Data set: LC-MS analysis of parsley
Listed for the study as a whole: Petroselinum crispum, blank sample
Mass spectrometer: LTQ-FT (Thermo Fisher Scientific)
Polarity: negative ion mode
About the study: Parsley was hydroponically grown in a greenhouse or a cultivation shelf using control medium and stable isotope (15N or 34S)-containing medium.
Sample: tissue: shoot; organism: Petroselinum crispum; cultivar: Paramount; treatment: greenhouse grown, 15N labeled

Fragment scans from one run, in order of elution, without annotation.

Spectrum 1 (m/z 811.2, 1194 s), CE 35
764.9 (0.36) 751.8 (1.00) 514.9 (0.35) 353.2 (0.88)

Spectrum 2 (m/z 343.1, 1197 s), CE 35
297.1 (1.00) 175.1 (0.10)

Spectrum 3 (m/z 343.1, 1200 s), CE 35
297.1 (1.00) 175.1 (0.06)

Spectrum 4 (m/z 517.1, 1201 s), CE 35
498.9 (0.05) 471.1 (0.07) 343.0 (0.08) 341.7 (0.21) 340.7 (0.08) 219.2 (0.04) 175.1 (1.00)

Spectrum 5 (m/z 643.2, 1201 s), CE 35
626.1 (1.00) 540.2 (0.24) 539.1 (0.07) 498.3 (0.10) 497.7 (0.06) 480.3 (0.15) 479.2 (0.07) 321.3 (0.06)

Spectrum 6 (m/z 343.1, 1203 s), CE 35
297.1 (1.00) 175.0 (0.05)

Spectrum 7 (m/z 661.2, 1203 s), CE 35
643.3 (0.26) 629.2 (1.00) 619.4 (0.11) 611.3 (0.05) 601.3 (0.06) 585.2 (0.41) 567.3 (0.24) 513.1 (0.23)
495.1 (0.11) 471.2 (0.61) 453.3 (0.22) 317.1 (0.06)

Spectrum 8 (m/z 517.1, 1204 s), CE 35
471.1 (1.00) 445.0 (0.40) 441.1 (0.07) 433.7 (0.10) 427.0 (0.12) 408.7 (0.18) 383.0 (0.10) 359.4 (0.14)
355.1 (0.24) 343.3 (0.32) 341.1 (0.24) 338.7 (0.12) 334.9 (0.10) 293.0 (0.10) 269.0 (0.14) 175.0 (0.69)

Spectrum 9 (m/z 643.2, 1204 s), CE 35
626.2 (1.00) 540.2 (0.22) 539.5 (0.09) 498.3 (0.08) 497.6 (0.09) 480.2 (0.36) 479.1 (0.05) 322.0 (0.05)
304.2 (0.05) 303.1 (0.11)

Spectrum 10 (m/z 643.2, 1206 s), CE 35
626.1 (1.00) 540.3 (0.25) 539.2 (0.11) 498.3 (0.07) 480.1 (0.23) 479.2 (0.07) 322.0 (0.05) 304.2 (0.07)
303.0 (0.06)

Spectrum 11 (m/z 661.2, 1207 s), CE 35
643.3 (0.17) 629.3 (1.00) 619.2 (0.07) 601.2 (0.12) 585.3 (0.36) 567.1 (0.09) 525.3 (0.07) 513.3 (0.19)
471.2 (0.55) 453.1 (0.10) 411.2 (0.13) 381.2 (0.06)

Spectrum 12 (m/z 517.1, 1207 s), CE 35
508.5 (0.12) 499.1 (0.12) 470.9 (1.00) 457.2 (0.38) 429.2 (0.06) 413.0 (0.08) 389.4 (0.10) 383.1 (0.17)
342.3 (0.10) 341.0 (0.43) 297.2 (0.17) 293.2 (0.14) 223.0 (0.09) 175.0 (0.47)

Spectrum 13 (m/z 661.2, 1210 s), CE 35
643.7 (0.04) 643.0 (0.20) 629.2 (1.00) 619.1 (0.09) 601.2 (0.17) 585.3 (0.54) 567.2 (0.10) 513.3 (0.09)
471.2 (0.53) 453.0 (0.08) 319.0 (0.06)

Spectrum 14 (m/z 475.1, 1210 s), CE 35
457.6 (0.32) 431.1 (0.35) 429.2 (1.00) 415.2 (0.17) 385.1 (0.51) 371.1 (0.36) 363.3 (0.30) 347.0 (0.12)
344.9 (0.27) 336.1 (0.09) 268.9 (0.30) 177.0 (0.18) 150.9 (0.10)

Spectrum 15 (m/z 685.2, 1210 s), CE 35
667.2 (1.00) 625.2 (0.32) 581.0 (0.29) 539.2 (0.07) 521.1 (0.23) 503.3 (0.05) 467.4 (0.04) 362.9 (0.12)
344.9 (0.07) 343.2 (0.05) 321.1 (0.14)

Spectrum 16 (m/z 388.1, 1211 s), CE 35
342.2 (1.00)

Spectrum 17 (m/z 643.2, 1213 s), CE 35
625.1 (1.00) 539.2 (0.44) 497.2 (0.12) 479.2 (0.24) 321.0 (0.06) 303.0 (0.11)

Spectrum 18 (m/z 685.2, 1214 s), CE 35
667.2 (1.00) 666.5 (0.08) 625.1 (0.31) 581.2 (0.09) 539.2 (0.12) 538.6 (0.05) 521.2 (0.34) 363.0 (0.09)
345.2 (0.07) 321.1 (0.10)

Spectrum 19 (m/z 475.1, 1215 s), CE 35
457.5 (0.52) 455.3 (0.13) 438.9 (0.43) 431.1 (0.20) 429.1 (1.00) 413.0 (0.27) 387.2 (0.14) 382.9 (0.62)
351.9 (0.23) 340.5 (0.11) 333.1 (0.29) 330.7 (0.14) 329.1 (0.21) 295.2 (0.25) 262.7 (0.50) 241.1 (0.36)
191.3 (0.33) 133.1 (0.51)

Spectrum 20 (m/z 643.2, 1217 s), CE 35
625.2 (1.00) 539.1 (0.32) 497.1 (0.10) 479.2 (0.24) 321.0 (0.07) 303.1 (0.11)

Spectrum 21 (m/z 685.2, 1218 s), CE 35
667.1 (1.00) 625.2 (0.21) 581.1 (0.13) 539.1 (0.08) 521.2 (0.13) 503.3 (0.07) 345.5 (0.04) 343.0 (0.04)
321.1 (0.07) 303.2 (0.05)

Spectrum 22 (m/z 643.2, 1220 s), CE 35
625.1 (1.00) 539.2 (0.37) 497.1 (0.12) 479.2 (0.26) 321.0 (0.08) 303.1 (0.10)

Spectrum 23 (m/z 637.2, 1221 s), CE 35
503.3 (1.00) 343.2 (0.05)

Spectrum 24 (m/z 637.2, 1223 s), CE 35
605.2 (0.09) 590.9 (0.06) 503.2 (1.00) 501.4 (0.05) 457.2 (0.07) 444.9 (0.08)

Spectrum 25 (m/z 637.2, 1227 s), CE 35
622.2 (0.10) 591.2 (0.11) 572.8 (0.08) 551.3 (0.05) 503.2 (1.00) 489.0 (0.17) 341.3 (0.05)

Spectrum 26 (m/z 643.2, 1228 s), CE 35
626.2 (1.00) 625.5 (0.10) 540.3 (0.18) 498.0 (0.06) 480.2 (0.24) 479.3 (0.10) 321.3 (0.05) 304.1 (0.07)
303.0 (0.11)

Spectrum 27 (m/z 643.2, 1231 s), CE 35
626.2 (1.00) 597.8 (0.04) 540.3 (0.22) 539.6 (0.23) 498.0 (0.09) 480.1 (0.20) 479.1 (0.11) 322.2 (0.10)
321.1 (0.06) 304.2 (0.09) 303.0 (0.12)

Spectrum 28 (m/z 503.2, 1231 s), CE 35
495.7 (0.10) 468.0 (0.14) 459.9 (0.09) 457.9 (0.13) 384.1 (0.11) 369.9 (0.05) 368.4 (0.05) 358.1 (0.07)
342.2 (1.00) 341.2 (0.29) 324.0 (0.18) 323.2 (0.10) 276.3 (0.04) 232.6 (0.06) 221.9 (0.05) 189.3 (0.06)
180.0 (0.20) 179.1 (0.20) 160.9 (0.17) 143.3 (0.06)

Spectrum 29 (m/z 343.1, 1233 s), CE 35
297.1 (1.00)

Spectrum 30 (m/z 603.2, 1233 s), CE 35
571.2 (0.07) 543.2 (1.00) 525.2 (0.28) 511.1 (0.05) 493.3 (0.05) 471.2 (0.37) 411.2 (0.11) 361.3 (0.04)

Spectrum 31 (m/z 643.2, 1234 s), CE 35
626.2 (1.00) 625.5 (0.07) 540.2 (0.23) 539.2 (0.16) 498.2 (0.13) 480.2 (0.14) 479.1 (0.08) 304.0 (0.10)

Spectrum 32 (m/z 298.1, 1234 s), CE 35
284.3 (0.06) 180.0 (0.15) 178.9 (0.16) 162.0 (0.35) 160.8 (0.33) 144.0 (0.09) 143.0 (0.09) 136.0 (0.74)
135.0 (1.00) 130.9 (0.10) 119.9 (0.06) 118.9 (0.13) 114.1 (0.20) 112.9 (0.12) 101.9 (0.14) 101.0 (0.17)
89.0 (0.08)

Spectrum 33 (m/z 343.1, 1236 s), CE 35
297.1 (1.00)

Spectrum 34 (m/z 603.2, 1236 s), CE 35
571.2 (0.07) 543.1 (1.00) 525.2 (0.22) 511.3 (0.04) 471.3 (0.36) 411.2 (0.09)

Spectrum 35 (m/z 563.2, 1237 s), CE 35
545.2 (0.44) 527.3 (0.06) 517.2 (0.08) 479.3 (0.06) 459.2 (0.04) 431.0 (0.05) 413.0 (0.14) 351.2 (0.32)
341.2 (0.14) 337.5 (0.05) 297.1 (0.52) 264.9 (1.00) 263.9 (0.06) 221.0 (0.37) 220.3 (0.07)

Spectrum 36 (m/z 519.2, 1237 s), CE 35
501.0 (0.18) 489.6 (0.08) 475.3 (0.17) 474.6 (0.15) 473.3 (0.81) 459.2 (0.24) 415.2 (0.05) 405.2 (0.05)
390.7 (0.05) 351.1 (0.20) 343.2 (0.06) 337.0 (0.08) 311.1 (0.09) 297.1 (0.11) 293.3 (0.10) 269.2 (0.04)
221.0 (1.00) 159.1 (0.06)

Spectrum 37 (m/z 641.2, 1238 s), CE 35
624.3 (0.12) 623.0 (0.32) 610.4 (0.04) 609.2 (0.27) 596.8 (0.15) 543.2 (0.05) 525.0 (0.12) 521.5 (0.04)
495.3 (0.08) 493.1 (0.07) 479.1 (0.06) 463.1 (0.08) 435.0 (0.07) 433.1 (0.09) 416.9 (0.08) 375.1 (1.00)
347.2 (0.04) 343.0 (0.19) 337.2 (0.48) 333.2 (0.04) 331.0 (0.15) 313.1 (0.09) 309.1 (0.14) 302.4 (0.04)
301.1 (0.25) 263.0 (0.05) 245.1 (0.13)

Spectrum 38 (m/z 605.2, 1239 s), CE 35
587.2 (0.04) 573.3 (1.00) 511.2 (0.04) 415.2 (0.18) 317.2 (0.07) 283.1 (0.12) 265.1 (0.14)

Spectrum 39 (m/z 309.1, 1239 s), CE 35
291.1 (0.60) 290.3 (0.08) 275.2 (0.96) 274.4 (0.14) 257.1 (1.00) 256.1 (0.06) 213.2 (0.05) 181.1 (0.09)
179.0 (0.09) 161.1 (0.12) 145.0 (0.10) 129.1 (0.08)

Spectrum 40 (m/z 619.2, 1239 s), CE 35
601.2 (0.32) 587.2 (1.00) 575.3 (0.06) 569.3 (0.04) 543.3 (0.64) 525.1 (0.10) 471.2 (0.34) 453.2 (0.06)
429.2 (1.00) 411.2 (0.08) 309.2 (0.08)
